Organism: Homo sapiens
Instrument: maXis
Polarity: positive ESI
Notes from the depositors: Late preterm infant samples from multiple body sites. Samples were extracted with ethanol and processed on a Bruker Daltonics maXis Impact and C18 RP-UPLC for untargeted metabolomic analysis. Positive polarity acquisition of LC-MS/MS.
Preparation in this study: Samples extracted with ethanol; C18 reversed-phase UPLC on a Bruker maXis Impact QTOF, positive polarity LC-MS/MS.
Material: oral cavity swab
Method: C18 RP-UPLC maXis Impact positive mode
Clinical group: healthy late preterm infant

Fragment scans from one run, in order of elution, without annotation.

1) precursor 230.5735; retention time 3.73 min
M/Z: 77.040, 95.050, 105.035, 106.038, 117.002, 119.002, 145.019, 149.061, 150.064, 160.992, 163.030, 179.003, 181.040, 197.014, 198.017, 215.024, 216.028
Relative intensity: 70, 122, 1000, 99, 25, 29, 25, 458, 69, 96, 35, 249, 28, 410, 52, 583, 59

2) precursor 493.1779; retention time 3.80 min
M/Z: 197.014, 215.026, 233.081, 237.093, 251.164, 261.132, 267.057, 279.139, 281.140, 281.175, 283.086, 283.153, 285.068, 297.152, 301.098, 302.100, 303.034, 319.111
Relative intensity: 73, 75, 59, 45, 82, 60, 117, 170, 67, 112, 205, 80, 174, 200, 1000, 144, 73, 262

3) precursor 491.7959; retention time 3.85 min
M/Z: 89.061, 102.069, 133.087, 144.078, 177.114, 218.102, 221.140, 233.081, 249.152, 265.143, 267.159, 279.137, 281.175, 283.149, 285.065, 297.152, 301.097, 385.053
Relative intensity: 691, 162, 1000, 234, 441, 125, 115, 142, 118, 107, 123, 136, 136, 116, 103, 112, 193, 137

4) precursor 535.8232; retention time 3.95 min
M/Z: 89.061, 102.069, 124.082, 133.087, 144.078, 166.093, 177.113, 181.052, 219.058, 221.141, 230.077, 233.077, 277.102, 278.155, 307.191, 329.129, 347.167, 513.281
Relative intensity: 1000, 270, 116, 992, 472, 271, 540, 250, 118, 191, 131, 210, 171, 110, 148, 119, 139, 152

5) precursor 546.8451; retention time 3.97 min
M/Z: 80.055, 87.044, 89.061, 102.070, 124.082, 133.087, 144.078, 155.102, 166.090, 168.109, 177.113, 221.142, 233.080, 335.182, 337.107, 338.110, 339.113, 545.288
Relative intensity: 24, 30, 215, 53, 44, 235, 31, 32, 21, 21, 76, 33, 156, 36, 1000, 167, 26, 27

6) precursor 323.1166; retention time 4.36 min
M/Z: 98.977, 107.050, 116.986, 131.051, 133.066, 134.997, 147.080, 157.018, 158.999, 175.027, 177.009, 178.051, 193.038, 195.021, 199.027, 201.007, 219.017, 321.171
Relative intensity: 284, 1000, 128, 76, 83, 112, 87, 218, 118, 106, 360, 105, 81, 81, 89, 113, 124, 187

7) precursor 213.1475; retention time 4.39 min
M/Z: 77.040, 79.056, 93.069, 95.051, 105.035, 106.040, 107.087, 109.064, 135.118, 146.071, 149.061, 150.063, 157.104
Relative intensity: 71, 36, 47, 124, 1000, 68, 42, 30, 72, 21, 413, 71, 22

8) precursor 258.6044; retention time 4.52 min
M/Z: 77.040, 95.050, 105.035, 106.038, 160.993, 163.076, 164.080, 179.003, 191.060, 193.019, 197.013, 198.019, 211.029, 215.024, 216.028, 229.042, 233.035
Relative intensity: 36, 35, 1000, 108, 85, 368, 55, 202, 26, 32, 361, 24, 34, 487, 34, 39, 43

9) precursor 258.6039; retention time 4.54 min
M/Z: 77.041, 95.050, 105.034, 106.037, 133.018, 160.992, 163.076, 164.080, 179.002, 193.016, 197.013, 198.018, 209.070, 211.028, 215.023, 216.025, 229.041, 233.034
Relative intensity: 30, 52, 1000, 110, 26, 88, 322, 43, 194, 29, 326, 23, 24, 31, 452, 34, 28, 28

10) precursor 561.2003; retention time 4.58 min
M/Z: 179.004, 181.052, 197.013, 215.023, 216.025, 237.041, 255.054, 261.112, 277.076, 295.087, 296.093, 313.097, 314.104, 323.081, 323.181, 324.084, 341.091, 342.094
Relative intensity: 138, 43, 244, 325, 61, 39, 104, 171, 69, 336, 43, 407, 66, 1000, 51, 210, 709, 89

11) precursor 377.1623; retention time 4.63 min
M/Z: 105.034, 145.071, 160.992, 179.002, 191.060, 197.013, 197.083, 206.089, 209.069, 215.023, 216.028, 255.055, 258.102, 259.104, 277.076, 295.086, 296.090, 313.096
Relative intensity: 296, 89, 127, 239, 100, 452, 216, 117, 155, 682, 53, 45, 1000, 49, 114, 586, 75, 292

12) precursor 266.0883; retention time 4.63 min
M/Z: 95.048, 105.034, 126.985, 130.980, 131.985, 132.975, 148.991, 150.985, 151.989, 168.995, 191.014, 194.972, 197.015, 209.027, 212.985, 215.025, 230.994, 253.015
Relative intensity: 81, 738, 71, 93, 62, 64, 139, 1000, 82, 498, 67, 111, 126, 207, 276, 67, 92, 197
